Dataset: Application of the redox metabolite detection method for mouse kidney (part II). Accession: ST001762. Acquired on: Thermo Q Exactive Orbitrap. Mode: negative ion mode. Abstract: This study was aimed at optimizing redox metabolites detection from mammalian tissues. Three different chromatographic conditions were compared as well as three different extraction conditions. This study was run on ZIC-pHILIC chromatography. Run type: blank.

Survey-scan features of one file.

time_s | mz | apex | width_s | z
125 | 253.080 | 1.3e5 | 4 | -
125 | 300.076 | 1.3e5 | 7 | -
125 | 239.201 | 1.3e5 | 16 | -
125 | 271.082 | 1.3e5 | 4 | -
125 | 313.129 | 1.3e5 | 4 | -
125 | 237.090 | 1.3e5 | 6 | -
125 | 324.145 | 1.3e5 | 6 | -
125 | 259.097 | 1.2e5 | 6 | -
125 | 237.149 | 1.2e5 | 4 | -
125 | 274.145 | 1.2e5 | 4 | -
125 | 237.610 | 1.2e5 | 3 | -
125 | 273.134 | 1.1e5 | 6 | -
125 | 390.177 | 1.1e5 | 3 | -
125 | 241.119 | 1.1e5 | 3 | -
125 | 259.083 | 1.1e5 | 4 | -
125 | 247.097 | 1.1e5 | 7 | -
126 | 327.171 | 4.2e5 | 18 | -
126 | 154.094 | 3.7e5 | 6 | -
126 | 383.183 | 3.6e5 | 32 | -
126 | 133.014 | 3.5e5 | 35 | -
126 | 125.899 | 3.2e5 | 4 | -
126 | 185.155 | 2.8e5 | 32 | -
126 | 239.092 | 2.4e5 | 16 | -
126 | 119.050 | 2.2e5 | 29 | -
126 | 384.166 | 2.0e5 | 4 | -
126 | 432.218 | 1.8e5 | 10 | -
126 | 249.124 | 1.7e5 | 7 | -
126 | 345.154 | 1.7e5 | 20 | -
126 | 149.061 | 1.6e5 | 7 | -
126 | 374.198 | 1.6e5 | 10 | -
126 | 323.114 | 1.5e5 | 15 | -
126 | 251.165 | 1.3e5 | 6 | -
126 | 557.272 | 1.3e5 | 25 | -
126 | 392.208 | 1.2e5 | 16 | -
126 | 367.358 | 1.1e5 | 10 | -
126 | 305.212 | 1.1e5 | 3 | -
126 | 503.206 | 1.1e5 | 4 | -
126 | 241.056 | 1.1e5 | 3 | -
126 | 309.182 | 9.8e4 | 6 | -
126 | 331.141 | 9.4e4 | 9 | -
126 | 275.140 | 8.7e4 | 4 | -
126 | 350.161 | 8.6e4 | 4 | -
126 | 311.296 | 8.3e4 | 6 | -
126 | 453.225 | 8.0e4 | 4 | -
126 | 358.141 | 7.9e4 | 4 | -
126 | 329.288 | 7.9e4 | 9 | -
126 | 269.212 | 7.6e4 | 6 | -
126 | 474.234 | 7.4e4 | 4 | -
126 | 362.175 | 7.4e4 | 6 | -
127 | 313.078 | 4.5e5 | 12 | -
127 | 342.135 | 3.9e5 | 15 | 1
127 | 329.159 | 3.9e5 | 12 | -
127 | 166.061 | 3.5e5 | 9 | -
127 | 256.134 | 3.3e5 | 7 | -
127 | 208.098 | 3.0e5 | 32 | -
127 | 194.119 | 3.0e5 | 29 | -
127 | 297.047 | 2.7e5 | 28 | -
127 | 460.219 | 2.5e5 | 6 | -
127 | 314.140 | 2.4e5 | 6 | -
127 | 111.045 | 1.7e5 | 13 | -
127 | 292.119 | 1.6e5 | 8 | -
127 | 255.087 | 1.6e5 | 4 | -
127 | 390.192 | 1.5e5 | 4 | -
127 | 366.179 | 1.4e5 | 9 | -
127 | 338.187 | 1.2e5 | 10 | -
127 | 284.114 | 1.2e5 | 6 | -
127 | 319.140 | 1.2e5 | 10 | -
127 | 237.027 | 1.2e5 | 6 | -
127 | 368.171 | 1.1e5 | 6 | -
127 | 346.166 | 1.1e5 | 16 | -
127 | 373.166 | 1.1e5 | 4 | -
127 | 274.156 | 1.1e5 | 9 | -
127 | 221.082 | 1.1e5 | 9 | -
127 | 312.164 | 1.0e5 | 17 | -
127 | 220.147 | 1.0e5 | 3 | -
127 | 325.192 | 9.4e4 | 4 | -
127 | 277.155 | 9.1e4 | 7 | -
127 | 566.288 | 9.0e4 | 9 | -
127 | 398.182 | 8.9e4 | 6 | -
127 | 242.118 | 8.6e4 | 10 | -
127 | 251.140 | 8.6e4 | 10 | -
127 | 272.114 | 8.5e4 | 4 | -
127 | 467.240 | 8.3e4 | 10 | -
127 | 417.179 | 8.2e4 | 4 | -
127 | 333.144 | 7.5e4 | 3 | -
127 | 427.211 | 7.3e4 | 4 | -
129 | 227.129 | 7.9e4 | 4 | -
129 | 312.145 | 4.2e5 | 21 | -
129 | 329.187 | 4.1e5 | 11 | -
129 | 142.087 | 1.2e5 | 7 | -
129 | 498.260 | 1.1e5 | 16 | -
129 | 398.216 | 1.0e5 | 4 | -
129 | 240.131 | 9.9e4 | 7 | -
129 | 229.108 | 9.9e4 | 12 | -
129 | 288.145 | 9.8e4 | 7 | -
129 | 545.298 | 9.3e4 | 10 | -
129 | 366.156 | 9.1e4 | 7 | -
129 | 228.096 | 8.2e4 | 4 | -
129 | 265.071 | 8.2e4 | 6 | -
129 | 472.219 | 7.4e4 | 6 | -
129 | 395.198 | 6.8e4 | 9 | -
129 | 407.219 | 6.5e4 | 12 | -
130 | 347.198 | 7.1e4 | 6 | -
130 | 233.155 | 4.5e5 | 25 | -
130 | 404.208 | 4.3e5 | 16 | -
130 | 168.082 | 3.4e5 | 34 | -
130 | 305.170 | 2.7e5 | 13 | -
130 | 418.187 | 2.6e5 | 11 | -
130 | 270.098 | 2.1e5 | 13 | -
130 | 351.193 | 2.1e5 | 11 | -
130 | 187.098 | 1.8e5 | 7 | -
130 | 237.105 | 1.6e5 | 4 | -
130 | 179.082 | 1.3e5 | 15 | -
130 | 433.221 | 1.0e5 | 6 | -
130 | 353.172 | 9.8e4 | 6 | -
130 | 328.175 | 9.7e4 | 15 | -
130 | 500.277 | 7.7e4 | 9 | -
130 | 385.151 | 7.6e4 | 6 | -
130 | 245.138 | 7.5e4 | 9 | -
130 | 504.190 | 7.5e4 | 4 | -
130 | 464.196 | 7.2e4 | 6 | -
130 | 324.172 | 6.9e4 | 6 | -
130 | 285.153 | 6.7e4 | 4 | -
130 | 327.120 | 6.7e4 | 3 | -
130 | 325.141 | 6.6e4 | 4 | -
132 | 358.130 | 1.5e5 | 18 | -
132 | 485.229 | 7.8e4 | 7 | -
132 | 277.108 | 3.4e5 | 13 | -
132 | 240.137 | 2.5e5 | 18 | -
132 | 390.156 | 2.3e5 | 18 | 1
132 | 326.125 | 2.2e5 | 16 | -
132 | 306.182 | 1.7e5 | 9 | -
132 | 333.134 | 1.5e5 | 13 | -
132 | 379.188 | 1.5e5 | 10 | -
132 | 342.155 | 1.2e5 | 7 | -
132 | 72.993 | 1.2e5 | 9 | -
132 | 262.109 | 1.1e5 | 4 | -
132 | 297.145 | 1.1e5 | 6 | -
132 | 340.176 | 1.1e5 | 10 | -
132 | 391.118 | 1.0e5 | 13 | -
132 | 126.056 | 9.7e4 | 7 | -
132 | 391.207 | 9.5e4 | 10 | -
132 | 285.134 | 9.4e4 | 10 | -
132 | 228.087 | 9.3e4 | 4 | -
132 | 314.030 | 9.0e4 | 7 | -
132 | 250.108 | 9.0e4 | 3 | -
132 | 249.113 | 8.0e4 | 7 | -
132 | 308.114 | 7.7e4 | 7 | -
132 | 253.108 | 7.6e4 | 3 | -
132 | 315.075 | 7.6e4 | 9 | -
132 | 453.224 | 7.6e4 | 4 | -
132 | 348.161 | 7.1e4 | 4 | -
132 | 360.145 | 7.0e4 | 4 | -
132 | 269.212 | 6.9e4 | 7 | -
132 | 444.199 | 6.8e4 | 6 | -
133 | 318.156 | 3.0e5 | 16 | -
133 | 239.152 | 2.2e5 | 19 | -
133 | 196.061 | 2.2e5 | 28 | -
133 | 387.186 | 1.9e5 | 12 | -
133 | 170.028 | 1.3e5 | 7 | -
133 | 307.130 | 1.3e5 | 4 | -
133 | 203.092 | 1.3e5 | 6 | -
133 | 283.166 | 1.3e5 | 17 | -
133 | 142.051 | 1.3e5 | 15 | -
133 | 257.129 | 1.2e5 | 9 | -
133 | 272.092 | 1.1e5 | 6 | -
133 | 446.203 | 9.0e4 | 4 | -
133 | 307.146 | 8.2e4 | 9 | -
133 | 233.118 | 7.7e4 | 7 | -
133 | 403.160 | 7.5e4 | 4 | -
134 | 381.374 | 7.0e4 | 4 | -
135 | 236.141 | 4.3e5 | 32 | -
135 | 243.087 | 3.2e5 | 31 | -
135 | 337.166 | 2.0e5 | 18 | -
135 | 476.214 | 1.9e5 | 10 | -
135 | 258.134 | 1.4e5 | 16 | -
135 | 427.228 | 1.3e5 | 7 | -
135 | 235.122 | 1.2e5 | 6 | -
135 | 293.103 | 9.5e4 | 4 | -
135 | 275.099 | 8.9e4 | 3 | -
135 | 337.176 | 8.8e4 | 12 | -
135 | 326.140 | 8.0e4 | 3 | -
135 | 292.166 | 8.0e4 | 4 | -
135 | 299.132 | 6.7e4 | 6 | -
135 | 280.119 | 6.2e4 | 9 | -
136 | 155.108 | 2.8e5 | 31 | -
136 | 178.054 | 1.8e5 | 19 | -
136 | 220.147 | 1.3e5 | 13 | -
136 | 322.177 | 1.2e5 | 32 | -
136 | 264.124 | 1.1e5 | 18 | -
136 | 314.078 | 1.0e5 | 7 | -
136 | 193.123 | 1.0e5 | 10 | -
136 | 402.192 | 9.4e4 | 6 | -
136 | 241.056 | 9.2e4 | 4 | -
136 | 237.098 | 8.5e4 | 4 | -
136 | 624.315 | 8.2e4 | 4 | -
136 | 431.031 | 8.0e4 | 4 | -
136 | 237.222 | 8.0e4 | 7 | -
136 | 272.113 | 8.0e4 | 9 | -
136 | 334.166 | 7.9e4 | 6 | -
